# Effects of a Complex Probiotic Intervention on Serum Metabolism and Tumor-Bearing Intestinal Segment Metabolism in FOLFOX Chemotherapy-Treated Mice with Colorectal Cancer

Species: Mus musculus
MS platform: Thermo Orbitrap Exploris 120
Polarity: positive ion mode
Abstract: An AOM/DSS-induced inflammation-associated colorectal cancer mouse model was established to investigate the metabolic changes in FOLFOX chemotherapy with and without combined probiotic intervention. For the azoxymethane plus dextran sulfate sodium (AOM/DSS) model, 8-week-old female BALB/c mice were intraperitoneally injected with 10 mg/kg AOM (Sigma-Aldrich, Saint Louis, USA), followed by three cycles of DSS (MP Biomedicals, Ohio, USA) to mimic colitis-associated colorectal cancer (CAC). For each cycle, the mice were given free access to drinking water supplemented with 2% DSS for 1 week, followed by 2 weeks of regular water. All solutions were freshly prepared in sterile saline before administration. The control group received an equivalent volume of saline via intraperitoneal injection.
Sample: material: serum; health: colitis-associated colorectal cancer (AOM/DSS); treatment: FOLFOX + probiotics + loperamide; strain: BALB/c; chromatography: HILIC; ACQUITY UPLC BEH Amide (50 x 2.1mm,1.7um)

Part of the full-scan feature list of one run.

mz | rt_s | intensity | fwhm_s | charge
684.203 | 226 | 2.2e5 | 6 | -
167.010 | 226 | 2.2e5 | 4 | -
227.081 | 226 | 1.7e5 | 3 | -
266.076 | 227 | 1.5e6 | 3 | -
188.992 | 227 | 8.0e5 | 4 | -
432.222 | 227 | 5.5e5 | 6 | -
282.050 | 227 | 5.5e5 | 3 | -
365.069 | 227 | 4.9e5 | 6 | -
400.196 | 227 | 4.5e5 | 2 | -
416.117 | 227 | 3.8e5 | 2 | -
360.124 | 227 | 3.8e5 | 6 | -
190.071 | 227 | 3.3e5 | 2 | -
286.151 | 227 | 2.6e5 | 2 | -
434.128 | 227 | 2.0e5 | 3 | -
217.155 | 227 | 1.8e5 | 4 | -
175.108 | 228 | 5.3e5 | 4 | -
402.098 | 228 | 1.2e5 | 14 | -
125.082 | 228 | 7.9e4 | 8 | -
110.108 | 228 | 7.0e4 | 11 | -
248.113 | 228 | 3.0e6 | 3 | -
216.063 | 228 | 2.0e6 | 3 | -
148.080 | 228 | 8.2e5 | 9 | -
238.045 | 228 | 7.4e5 | 2 | -
260.027 | 228 | 5.1e5 | 2 | -
517.130 | 228 | 4.1e5 | 3 | -
495.148 | 228 | 3.3e5 | 3 | -
176.093 | 228 | 2.7e5 | 3 | -
198.053 | 228 | 2.7e5 | 3 | -
477.170 | 228 | 2.5e5 | 4 | -
151.048 | 228 | 1.5e5 | 8 | -
188.035 | 228 | 1.4e5 | 9 | -
455.188 | 228 | 1.4e5 | 4 | -
98.071 | 228 | 1.3e5 | 48 | -
148.074 | 228 | 1.2e5 | 8 | -
177.025 | 228 | 1.1e5 | 11 | -
259.139 | 228 | 9.2e4 | 7 | -
212.101 | 228 | 8.1e4 | 5 | -
445.143 | 228 | 7.7e4 | 4 | -
170.062 | 228 | 7.5e4 | 8 | -
448.194 | 228 | 7.1e4 | 4 | -
85.132 | 228 | 6.9e4 | 19 | -
132.077 | 229 | 9.5e5 | 16 | -
106.050 | 229 | 6.7e5 | 13 | -
133.061 | 229 | 6.4e5 | 13 | -
359.125 | 229 | 4.4e5 | 19 | -
332.171 | 229 | 4.4e5 | 3 | -
365.106 | 229 | 2.4e5 | 5 | -
172.083 | 229 | 2.3e5 | 3 | -
430.162 | 229 | 2.3e5 | 14 | 1
215.139 | 229 | 1.8e5 | 4 | -
87.055 | 229 | 1.6e5 | 36 | -
192.098 | 229 | 1.4e5 | 9 | -
188.176 | 229 | 1.4e5 | 20 | -
198.112 | 229 | 1.3e5 | 4 | -
152.032 | 229 | 1.1e5 | 8 | -
91.050 | 229 | 1.1e5 | 19 | -
141.077 | 229 | 9.7e4 | 19 | -
96.056 | 229 | 9.6e4 | 20 | -
211.144 | 229 | 8.9e4 | 4 | -
173.103 | 229 | 8.5e4 | 15 | -
170.129 | 229 | 7.4e4 | 116 | -
171.088 | 229 | 7.1e4 | 12 | -
92.037 | 229 | 7.0e4 | 52 | -
85.076 | 229 | 7.0e4 | 9 | -
255.098 | 229 | 6.8e4 | 12 | -
225.207 | 230 | 4.4e5 | 87 | -
113.082 | 230 | 2.1e5 | 17 | -
459.287 | 230 | 1.6e5 | 5 | 2
288.087 | 230 | 1.2e5 | 18 | -
126.103 | 230 | 1.0e5 | 19 | -
147.083 | 230 | 9.9e4 | 6 | -
388.118 | 230 | 8.1e4 | 6 | -
265.116 | 230 | 6.9e4 | 18 | -
165.066 | 230 | 6.8e4 | 45 | -
290.160 | 231 | 2.5e6 | 2 | -
276.192 | 231 | 9.1e5 | 3 | -
288.144 | 231 | 5.8e5 | 3 | -
220.067 | 231 | 5.5e5 | 8 | 1
70.065 | 231 | 3.1e5 | 12 | -
113.071 | 231 | 2.7e5 | 9 | -
288.228 | 231 | 9.2e4 | 5 | -
95.060 | 231 | 9.1e4 | 17 | -
246.134 | 231 | 1.9e5 | 62 | -
177.100 | 231 | 1.1e5 | 7 | -
236.041 | 231 | 1.1e5 | 9 | -
214.059 | 232 | 3.2e6 | 5 | 1
84.044 | 232 | 1.5e6 | 10 | 1
383.204 | 232 | 5.6e5 | 5 | 1
147.113 | 232 | 5.1e5 | 20 | 1
185.032 | 232 | 4.5e5 | 8 | -
133.097 | 232 | 3.5e5 | 19 | -
229.130 | 232 | 3.2e5 | 8 | -
89.055 | 232 | 2.4e5 | 4 | -
115.087 | 232 | 2.1e5 | 19 | -
361.060 | 232 | 2.1e5 | 3 | -
168.077 | 232 | 1.9e5 | 48 | -
107.065 | 232 | 1.6e5 | 3 | -
389.102 | 232 | 1.5e5 | 4 | -
411.084 | 232 | 1.5e5 | 4 | -
373.181 | 232 | 1.3e5 | 5 | -
